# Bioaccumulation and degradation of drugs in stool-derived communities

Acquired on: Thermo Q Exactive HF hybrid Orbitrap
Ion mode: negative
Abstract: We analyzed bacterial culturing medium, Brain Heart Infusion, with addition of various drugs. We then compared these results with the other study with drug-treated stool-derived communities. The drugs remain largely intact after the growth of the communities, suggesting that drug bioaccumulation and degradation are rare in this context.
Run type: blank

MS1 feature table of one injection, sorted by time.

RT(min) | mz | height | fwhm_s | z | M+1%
0.34 | 348.8597 | 2.5e5 | 1 | - | -
0.34 | 233.9300 | 2.2e5 | 2 | - | -
0.34 | 257.8193 | 1.9e5 | 1 | - | -
0.34 | 116.9201 | 1.7e5 | 3 | - | -
0.34 | 239.9031 | 1.5e5 | 3 | - | -
0.34 | 255.8223 | 1.5e5 | 3 | - | -
0.34 | 338.8597 | 1.4e5 | 2 | - | -
0.34 | 221.9028 | 1.4e5 | 2 | - | -
0.34 | 390.8711 | 1.4e5 | 1 | - | -
0.34 | 265.8512 | 1.3e5 | 2 | - | -
0.34 | 163.8968 | 1.2e5 | 1 | - | -
0.34 | 188.9410 | 1.2e5 | 2 | - | -
0.34 | 114.9333 | 1.2e5 | 2 | - | -
0.34 | 290.8540 | 1.1e5 | 1 | - | -
0.34 | 285.9087 | 1.1e5 | 7 | - | -
0.34 | 145.9230 | 1.0e5 | 3 | - | -
0.34 | 165.0745 | 1.0e5 | 4 | - | -
0.34 | 194.9240 | 9.8e4 | 3 | - | -
0.34 | 339.8385 | 9.8e4 | 2 | - | -
0.34 | 118.9235 | 9.3e4 | 1 | - | -
0.34 | 360.8813 | 8.7e4 | 2 | - | -
0.34 | 113.9255 | 8.7e4 | 2 | - | -
0.34 | 307.8561 | 8.5e4 | 2 | - | -
0.34 | 174.9257 | 8.3e4 | 3 | - | -
0.34 | 185.9470 | 8.2e4 | 1 | - | -
0.34 | 186.9336 | 7.5e4 | 2 | - | -
0.34 | 128.0709 | 7.2e4 | 3 | - | -
0.34 | 118.9262 | 7.1e4 | 1 | - | -
0.34 | 147.9263 | 6.7e4 | 2 | - | -
0.34 | 235.9086 | 6.6e4 | 2 | - | -
0.34 | 223.9000 | 5.6e4 | 2 | - | -
0.34 | 146.9710 | 4.8e4 | 3 | - | -
0.34 | 150.0013 | 4.8e4 | 2 | - | -
0.34 | 116.9513 | 4.7e4 | 2 | - | -
0.34 | 212.9158 | 4.7e4 | 2 | - | -
0.34 | 171.9312 | 4.6e4 | 2 | - | -
0.34 | 177.9125 | 4.5e4 | 3 | - | -
0.34 | 248.8872 | 4.1e4 | 2 | - | -
0.34 | 172.9575 | 4.1e4 | 2 | - | -
0.34 | 93.0071 | 3.4e4 | 3 | - | -
